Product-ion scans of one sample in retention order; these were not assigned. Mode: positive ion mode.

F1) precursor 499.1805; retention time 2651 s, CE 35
SHORT: 368.8417, 398.0108, 438.8208. MEDIUM: 223.1369, 303.0386, 331.3727, 353.4350, 371.1075, 409.2662, 411.3218, 415.1836, 438.1076, 452.1391, 456.4011, 464.3139, 472.0750, 483.4059. TALL: 482.2770.

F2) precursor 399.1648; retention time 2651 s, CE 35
MEDIUM: 132.9562, 149.0896, 193.0735, 204.9157, 213.0974, 215.0451, 217.1400, 231.1455, 241.2495, 259.1467, 289.0717, 311.0952, 316.2508, 354.3539, 372.2582. TALL: 251.1529, 362.9889, 381.1574.

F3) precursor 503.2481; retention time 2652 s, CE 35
SHORT: 373.3528, 459.2954, 461.3682. MEDIUM: 255.0760, 313.0290, 343.2273, 469.2727. TALL: 325.1329, 326.3145, 487.0958.

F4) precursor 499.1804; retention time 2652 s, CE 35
MEDIUM: 252.0914, 322.0359, 331.3245, 350.2144, 353.3160, 372.0449, 375.0331, 402.2935, 440.3814, 454.3795, 455.3242, 456.4186, 470.2284, 476.5761, 481.3480, 483.3925, 491.4060. TALL: 482.2816.

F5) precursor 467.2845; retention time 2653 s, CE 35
SHORT: 431.3190. MEDIUM: 287.1606, 423.1685. TALL: 269.1810, 305.1202, 449.2557.

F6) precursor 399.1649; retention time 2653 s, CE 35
MEDIUM: 229.1510, 237.0865, 270.1809, 338.2897, 355.9138, 367.0577, 371.1278, 384.2239. TALL: 151.1561, 241.0561, 251.0853, 259.0684, 311.1512, 312.0484, 328.7821, 355.0518, 380.7257, 381.3507.

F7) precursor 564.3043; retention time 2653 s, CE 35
SHORT: 235.0058. MEDIUM: 528.8918, 546.2333. TALL: 510.9240.

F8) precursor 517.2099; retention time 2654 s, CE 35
MEDIUM: 230.9931, 300.1340, 317.9466, 355.0880, 370.3256, 436.1928, 442.3531, 455.3544, 487.2111. TALL: 299.3451, 317.0542, 335.0212, 335.9500, 388.3757, 473.2780, 481.5723, 482.2554, 498.7780.

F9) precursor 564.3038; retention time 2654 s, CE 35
SHORT: 234.9858, 468.9894, 528.7551. TALL: 510.9219.

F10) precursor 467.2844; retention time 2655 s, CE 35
SHORT: 251.3102. MEDIUM: 287.0697, 449.2385. TALL: 269.1622, 305.1412.

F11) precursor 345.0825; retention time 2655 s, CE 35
TALL: 241.0511.

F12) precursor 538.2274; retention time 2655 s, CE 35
SHORT: 279.0208, 520.1776. MEDIUM: 328.7662, 502.0737. TALL: 311.1611, 323.1813, 341.0150, 502.9196.

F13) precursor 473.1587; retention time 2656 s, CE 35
SHORT: 293.1794. MEDIUM: 251.1245, 255.0150, 455.1661. TALL: 223.0178, 344.0041.

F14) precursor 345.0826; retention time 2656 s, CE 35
TALL: 241.0428.

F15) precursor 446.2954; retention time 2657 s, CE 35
TALL: 429.2657.

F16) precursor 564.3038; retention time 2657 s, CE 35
SHORT: 546.2669. MEDIUM: 511.9762, 528.7573. TALL: 510.9846.

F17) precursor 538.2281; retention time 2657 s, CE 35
SHORT: 340.3460. MEDIUM: 323.1974, 328.7392, 341.0486, 520.3333. TALL: 311.0732, 502.3207, 502.9457.

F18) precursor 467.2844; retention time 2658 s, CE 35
MEDIUM: 222.0108, 269.1732, 270.1740, 287.1200, 288.0967, 450.1971. TALL: 305.1265, 306.1917.

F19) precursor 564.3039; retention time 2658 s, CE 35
SHORT: 546.2682. MEDIUM: 510.4481, 528.7640. TALL: 511.1089, 512.1268.

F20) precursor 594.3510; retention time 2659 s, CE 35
SHORT: 323.1157, 367.0211, 430.0338. MEDIUM: 190.9773, 235.0460, 278.8981, 499.1491. TALL: 541.1136.

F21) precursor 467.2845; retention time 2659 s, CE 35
MEDIUM: 222.1430, 269.2474, 287.1304, 288.2421, 450.1769. TALL: 270.2783, 305.1398, 306.0988.

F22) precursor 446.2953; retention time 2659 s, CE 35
TALL: 429.1585.

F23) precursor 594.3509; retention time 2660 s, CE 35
SHORT: 323.0314, 367.0855. MEDIUM: 191.0323, 235.0367, 279.1141, 499.0776. TALL: 541.0604.

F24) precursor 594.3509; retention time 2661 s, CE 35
SHORT: 234.9196. MEDIUM: 500.1670. TALL: 542.0687.

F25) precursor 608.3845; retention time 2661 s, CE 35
TALL: 517.3077, 591.0936.

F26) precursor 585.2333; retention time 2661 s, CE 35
TALL: 567.2719.

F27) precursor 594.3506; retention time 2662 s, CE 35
SHORT: 190.9267. MEDIUM: 500.1839. TALL: 542.0548.

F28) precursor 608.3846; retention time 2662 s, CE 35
MEDIUM: 517.3088. TALL: 591.1404.

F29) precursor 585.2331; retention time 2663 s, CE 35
SHORT: 527.3666. TALL: 567.2177.

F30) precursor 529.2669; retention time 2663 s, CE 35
MEDIUM: 239.2267, 251.1889, 281.1380, 344.0801, 390.3189, 406.4865, 426.3574, 442.0975, 452.9803, 475.3074, 491.3902, 493.1642, 497.3249, 504.2199. TALL: 335.1679, 367.3398, 485.2330, 511.2510.

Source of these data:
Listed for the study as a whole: Petroselinum crispum, blank sample
Instrument: LTQ-FT (Thermo Fisher Scientific)
Sample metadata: tissue: shoot; cultivar: Paramount; organism: Petroselinum crispum
Dataset: LC-MS analysis of parsley
